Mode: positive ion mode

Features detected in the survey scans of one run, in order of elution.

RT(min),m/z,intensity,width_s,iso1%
10.74,412.191,4.2e1,3,-
10.74,617.184,2.9e1,4,-
10.74,520.100,1.5e1,6,-
10.74,277.607,1.3e1,6,-
10.75,115.972,1.8e1,3,-
10.76,158.963,7.4e1,17,-
10.76,111.989,2.3e1,5,-
10.76,113.968,4.5e1,13,-
10.78,111.524,2.7e1,10,-
10.79,182.983,1.6e1,8,-
10.83,128.955,2.7e1,28,-
10.84,115.967,2.2e1,4,-
10.84,143.959,1.9e1,5,-
10.85,110.022,3.4e1,25,-
10.86,143.963,2.4e1,4,-
10.87,139.992,3.3e1,17,-
10.87,1016.459,2.1e1,4,-
10.88,100.514,2.8e1,44,-
10.90,1016.442,2.8e1,3,-
10.90,1017.464,1.7e1,7,-
10.91,518.288,1.5e1,6,-
10.92,158.966,6.1e1,7,-
10.92,113.970,4.6e1,25,-
10.93,184.984,2.7e1,6,-
10.95,553.390,1.8e1,3,-
10.96,617.243,2.5e1,2,-
10.97,331.118,2.8e1,5,-
11.00,143.961,1.8e1,5,-
11.01,158.007,2.5e1,7,-
11.03,1016.455,4.4e1,6,-
11.04,139.992,4.2e1,7,-
11.04,1017.444,2.1e1,7,-
11.04,186.964,3.1e1,13,-
11.04,432.863,2.6e1,3,-
11.05,430.866,2.3e1,6,-
11.06,158.001,2.8e1,4,-
11.06,111.988,1.9e1,4,-
11.06,115.969,1.7e1,5,-
11.07,184.988,2.4e1,7,-
11.07,113.017,1.6e1,18,-
11.08,701.323,5.6e1,3,-
11.08,113.966,3.6e1,6,-
11.09,130.974,2.4e1,3,-
11.10,302.972,1.6e1,3,-
11.11,558.131,5.6e1,4,-
11.12,469.204,8.1e1,6,-
11.12,300.970,1.7e1,6,-
11.13,130.971,2.3e1,12,-
11.13,229.046,1.7e1,4,-
11.13,1062.357,1.5e1,3,-
11.14,467.109,2.1e1,6,-
11.14,1031.405,2.1e1,4,-
11.15,559.141,4.8e1,7,-
11.15,558.138,4.8e1,3,-
11.15,561.136,4.7e1,3,-
11.15,141.967,3.6e1,4,-
11.15,467.102,2.4e1,5,-
11.15,281.076,2.1e1,5,-
11.15,507.227,2.1e1,4,-
11.15,139.989,2.4e1,3,-
11.16,1309.281,1.7e1,4,-
11.16,470.200,1.6e1,2,-
11.17,130.015,1.9e1,4,-
11.18,291.186,5.6e1,6,-
11.18,141.963,4.2e1,9,-
11.19,158.963,6.4e1,46,-
11.20,494.304,2.5e1,4,-
11.20,112.526,1.6e1,3,-
11.20,532.170,1.3e1,5,-
11.22,494.293,2.7e1,4,33
11.22,410.181,1.9e1,5,-
11.23,184.985,2.3e1,9,-
11.23,158.002,2.2e1,9,-
11.23,370.156,1.5e1,3,-
11.24,1014.460,2.0e1,5,-
11.24,143.966,1.9e1,4,-
11.24,956.524,1.6e1,4,-
11.25,619.216,3.8e1,5,-
11.26,412.187,7.8e1,3,-
11.26,1014.470,2.5e1,5,52
11.26,502.298,2.3e1,5,-
11.26,130.010,1.6e1,7,-
11.26,632.155,7.2e1,6,-
11.26,1039.577,5.9e1,2,-
11.26,240.096,4.2e1,5,-
11.26,287.618,3.6e1,3,-
11.26,1014.710,3.3e1,3,-
11.26,1352.272,2.5e1,4,-
11.26,620.239,2.3e1,4,-
11.26,335.147,2.0e1,5,-
11.26,184.069,1.9e1,6,-
11.26,278.616,1.9e1,4,-
11.26,575.212,1.5e1,4,-
11.26,1151.430,1.4e1,6,-
11.26,289.126,1.4e1,3,-
11.27,1353.293,2.0e1,6,-
11.27,143.961,1.8e1,4,-
11.27,113.022,1.4e1,11,-
11.28,601.226,7.3e1,8,-
11.28,548.253,3.9e1,5,-
11.28,184.076,1.9e1,5,-
11.29,637.159,6.0e1,4,-
11.29,412.191,5.7e1,3,-
11.29,288.121,1.4e1,6,-
11.29,101.078,1.3e1,5,-
11.31,596.268,5.0e1,6,-
11.33,498.294,7.2e1,5,-
11.33,543.749,2.6e1,5,-
11.33,534.309,1.9e1,4,-
11.33,287.114,1.6e1,7,-
11.34,1052.544,6.3e1,4,-
11.34,184.982,1.9e1,4,-
11.34,573.190,1.7e1,6,-
11.35,511.236,4.7e1,3,-
11.35,544.244,4.3e1,5,-
11.35,243.208,3.5e1,6,-
11.35,571.211,2.7e1,4,-
11.36,568.196,6.2e1,5,-
11.36,569.203,5.8e1,5,-
11.36,515.288,4.1e1,3,-
11.36,141.966,3.3e1,5,-
11.36,309.194,1.9e1,3,-
11.37,355.268,6.3e1,4,-
11.37,553.240,2.9e1,6,-
11.37,139.992,2.8e1,10,-
11.37,703.319,1.7e1,5,-
11.38,696.368,3.8e1,7,63
11.38,101.078,1.5e1,4,-
11.39,130.972,2.5e1,3,-
11.39,158.003,2.1e1,8,-
11.40,113.969,3.3e1,5,-
11.41,702.335,3.3e1,5,-
11.41,366.360,1.5e1,5,-
11.42,100.513,3.1e1,37,-
11.42,143.961,1.7e1,11,-
11.42,241.187,3.6e1,3,-
11.42,443.163,2.9e1,6,-
11.42,139.988,2.3e1,4,-
11.43,413.183,2.4e1,5,-
11.44,559.139,6.5e1,5,-
11.44,1032.410,2.4e1,4,-
11.44,300.969,2.0e1,6,-
11.45,229.044,6.1e1,6,-
11.45,1012.444,5.4e1,6,87
11.45,1067.360,3.2e1,7,-
11.45,562.145,2.7e1,6,-
11.46,528.206,5.7e1,4,-
11.46,1063.342,3.2e1,4,103
11.46,1037.387,3.0e1,4,-
11.46,231.204,1.5e1,5,-
11.47,500.247,7.9e1,5,-
11.47,560.141,4.9e1,6,-
11.47,1033.425,3.8e1,5,-
11.47,534.179,3.6e1,5,-
11.47,155.007,3.3e1,5,-
11.47,410.167,3.2e1,4,-
11.47,533.187,2.7e1,6,-
11.47,370.142,2.5e1,5,-
11.47,565.147,2.1e1,4,-
11.48,471.119,5.9e1,6,-
11.48,1038.393,4.5e1,5,-
11.48,241.191,4.2e1,4,-
11.48,410.174,2.9e1,6,-
11.48,993.447,2.7e1,6,-
11.48,577.175,2.5e1,5,-
11.48,247.049,2.1e1,6,-
11.48,352.140,1.9e1,4,-
11.48,217.197,1.6e1,6,-
11.48,139.993,2.4e1,4,-
11.48,1069.358,2.3e1,4,-
11.48,128.954,1.8e1,5,-
11.48,1569.585,1.7e1,3,-
11.49,473.135,3.1e1,5,-
11.49,1047.463,2.4e1,5,-
11.49,518.207,1.3e1,4,-
11.50,1025.496,6.2e1,5,-
11.50,540.720,2.3e1,4,-
11.50,531.221,2.3e1,4,-
11.51,1027.519,4.2e1,4,-
11.51,541.736,3.4e1,4,-
11.51,1078.435,1.9e1,4,-
11.52,1061.560,6.9e1,3,69
11.52,1019.520,3.2e1,3,-
11.52,289.620,2.5e1,4,-
11.52,158.008,2.5e1,7,-
11.52,540.223,1.5e1,3,-
11.53,548.259,8.1e1,4,57
11.53,543.284,8.0e1,4,-
11.53,287.621,5.7e1,7,35
11.53,288.620,5.6e1,6,-
11.53,619.218,4.9e1,6,-
11.53,548.772,3.9e1,4,-
11.54,547.756,3.2e1,4,-
11.54,578.216,1.4e1,6,-
11.55,602.225,2.3e1,3,-
11.55,154.993,1.5e1,6,-
11.56,635.162,7.2e1,5,32
11.56,633.162,5.4e1,6,-
11.56,574.210,2.5e1,6,-
11.57,546.757,5.9e1,5,-
11.57,130.971,1.4e1,4,-
11.59,511.218,8.0e1,5,-
11.59,544.744,7.2e1,6,-
11.59,336.249,4.8e1,2,-
11.59,423.250,4.6e1,4,-
11.59,286.114,3.5e1,4,-
11.59,1087.501,2.4e1,4,-
11.59,1088.462,1.9e1,4,-
11.59,804.378,1.5e1,4,80
11.59,262.221,6.5e1,6,-
11.59,471.199,6.0e1,4,-
11.59,1085.454,3.5e1,5,-
11.59,799.879,3.5e1,4,-
11.59,1046.574,3.4e1,5,-
11.59,229.135,2.2e1,3,-
11.59,1148.412,2.1e1,3,-
11.60,498.285,6.4e1,5,-
11.60,542.746,6.1e1,5,-
11.60,1082.459,5.7e1,3,-
11.60,553.240,4.5e1,4,52
11.60,311.020,3.9e1,4,-
11.60,184.982,2.3e1,5,-
11.61,431.178,4.9e1,5,-
11.61,516.285,3.5e1,4,-
11.62,243.204,7.3e1,6,-
11.62,534.312,3.9e1,6,-
11.64,182.968,2.0e1,3,-
11.65,598.264,5.2e1,7,-
11.66,653.175,2.4e1,6,-
11.67,620.247,2.5e1,5,-
11.67,313.258,2.1e1,4,-
11.68,143.960,2.1e1,8,-
11.69,313.265,2.6e1,4,-
11.69,112.521,1.5e1,6,-
11.69,619.238,7.9e1,8,-
11.69,141.962,4.5e1,12,-
11.70,184.983,2.8e1,3,-
11.71,366.351,1.9e1,5,-
11.71,165.994,1.4e1,9,-
11.72,679.373,1.7e1,4,-
11.73,158.005,2.6e1,13,-
11.75,141.000,2.5e1,4,-
11.75,261.209,2.0e1,3,-
11.75,154.984,1.7e1,4,-
11.77,1102.968,2.2e1,4,-
11.78,184.984,3.8e1,9,-
11.78,1102.721,2.3e1,4,-
11.79,1103.453,2.7e1,5,-
11.79,143.960,2.2e1,5,-
11.80,113.967,3.6e1,29,-
11.80,1114.729,1.4e1,5,-
11.80,545.349,2.3e1,5,-
11.80,128.956,2.2e1,11,-
11.81,494.293,4.1e1,4,-
11.81,313.265,2.5e1,5,-
11.81,141.985,2.0e1,4,-
11.81,130.970,1.6e1,13,-
11.82,100.513,4.2e1,19,-
11.82,143.966,2.5e1,3,-
11.83,182.966,2.4e1,6,-
11.84,110.023,2.9e1,57,-
11.86,186.966,3.5e1,4,-
11.86,113.972,2.9e1,4,-
11.86,465.228,2.4e1,4,-
11.86,112.522,2.3e1,15,-
11.86,561.155,2.3e1,4,-
11.87,158.965,5.3e1,8,-
11.87,508.241,3.3e1,5,-
11.87,253.046,2.5e1,6,-
11.88,490.241,6.7e1,7,-
11.88,518.285,1.4e1,2,-
11.89,491.130,2.3e1,2,-
11.90,529.216,7.9e1,5,-
11.91,140.999,1.9e1,6,-
11.92,415.204,4.9e1,8,-
11.92,261.217,4.2e1,6,21
11.93,143.962,2.7e1,2,-
11.95,455.188,4.3e1,8,-
11.95,141.963,3.5e1,12,-
11.96,182.961,1.7e1,4,-
11.97,139.991,4.2e1,13,-
11.97,154.986,1.9e1,3,-
11.97,101.075,1.4e1,11,-
11.97,241.884,1.4e1,4,-
11.98,223.988,1.9e1,6,-
11.99,545.357,3.8e1,5,-
11.99,528.365,2.3e1,5,-
12.00,184.986,3.6e1,15,-
12.00,455.198,3.2e1,5,-
12.01,140.994,2.5e1,5,-
12.02,111.525,3.2e1,30,-
12.02,128.951,1.8e1,6,-
12.02,356.141,3.0e1,2,-
12.02,445.295,3.0e1,4,34
12.03,331.275,3.3e1,4,-
12.03,703.341,1.8e1,4,-
12.04,522.252,2.7e1,6,-
12.04,337.268,1.8e1,3,-
12.05,357.252,6.2e1,5,-
12.05,111.523,3.4e1,20,-
12.05,679.361,2.6e1,4,-
12.06,401.272,7.4e1,6,-
12.08,112.521,2.1e1,8,-
12.09,186.967,3.1e1,4,-
12.11,158.965,4.3e1,13,-
12.12,113.020,2.3e1,7,-
12.13,476.247,4.7e1,4,-
12.13,141.965,3.1e1,5,-
12.13,140.998,2.0e1,4,-
12.13,130.974,1.7e1,18,-
12.15,161.098,2.7e1,4,-
12.16,619.244,4.6e1,5,-
12.16,296.131,2.8e1,5,-
12.17,598.252,4.9e1,5,-
12.17,991.584,4.7e1,3,-
12.17,992.608,2.6e1,3,-
12.17,618.216,1.9e1,3,-
12.17,500.334,1.6e1,5,-
12.18,519.285,5.5e1,6,-
12.18,297.135,4.8e1,5,-
12.18,524.762,3.2e1,5,79
12.19,591.221,1.9e1,4,-
12.19,154.970,1.5e1,4,-
12.19,480.280,7.7e1,5,-
12.19,337.259,2.6e1,3,-
12.19,158.001,2.0e1,4,-
12.21,113.020,2.1e1,8,-
12.22,561.330,1.9e1,3,-
12.23,545.345,3.9e1,4,-
12.24,277.207,5.9e1,4,-
12.24,544.303,3.5e1,5,-
12.24,539.302,1.8e1,4,-
12.25,433.210,6.3e1,5,-
12.26,415.210,6.1e1,4,-
12.26,261.216,2.6e1,6,-
12.27,128.952,1.9e1,6,-
12.28,184.985,4.1e1,18,-
12.28,110.026,2.5e1,6,-
12.30,139.991,4.7e1,11,-
12.30,117.963,1.4e1,9,-
12.30,101.076,1.4e1,5,-
12.31,165.988,1.9e1,5,-
12.32,489.137,1.5e1,3,-
12.33,703.327,1.6e1,4,-
12.35,158.963,3.8e1,8,-
12.35,241.874,1.5e1,2,-
12.36,261.213,2.4e1,3,-
12.36,140.963,1.7e1,4,-
12.37,158.005,2.5e1,22,-
12.37,698.390,1.4e1,5,-
12.38,357.281,1.8e1,4,-
12.40,489.240,2.1e1,3,-
12.41,496.306,1.5e1,4,-
12.41,111.522,3.7e1,9,-
12.42,115.971,2.4e1,6,-
12.43,434.228,1.5e1,5,-
12.46,145.960,1.4e1,9,-
12.47,112.519,2.3e1,14,-
12.48,158.964,4.2e1,21,-
12.48,355.269,3.1e1,6,-
12.49,263.231,2.6e1,4,-
12.50,539.291,5.6e1,3,51
12.50,154.963,1.5e1,9,-
12.51,141.967,5.1e1,9,-
12.51,140.996,2.2e1,7,-
12.51,288.124,1.4e1,3,-
12.52,421.255,1.7e1,4,-
12.54,184.988,4.5e1,3,-
12.56,223.988,2.0e1,9,-
12.60,301.136,4.2e1,5,-
12.60,143.967,3.4e1,3,-
12.60,128.956,2.2e1,15,-
12.60,144.986,1.5e1,4,-
12.61,139.991,5.7e1,17,-
12.61,113.968,3.4e1,17,-
12.62,182.963,2.8e1,9,-
12.63,115.969,2.9e1,11,-
12.63,141.987,2.5e1,4,-
12.63,158.001,2.2e1,3,-
12.64,145.955,1.6e1,5,-
12.65,243.877,1.5e1,4,-
12.68,100.018,2.3e1,8,-
12.68,340.341,3.8e1,7,-
12.68,143.963,3.4e1,11,-
12.69,137.964,1.4e1,3,-
12.71,546.288,5.6e1,4,-
12.73,421.250,3.2e1,6,-
12.74,113.970,3.1e1,7,-
12.74,303.678,2.2e1,6,-
12.75,588.330,5.9e1,5,-
12.77,622.329,4.3e1,5,-
12.77,340.347,3.7e1,5,-
12.77,137.970,1.5e1,5,-
12.78,313.894,1.4e1,5,-
12.79,241.883,1.8e1,5,-
12.80,184.984,4.5e1,18,-
12.80,140.999,3.1e1,25,-
12.80,113.019,2.7e1,54,-
12.80,261.213,1.7e1,5,-
12.81,139.991,5.7e1,10,-
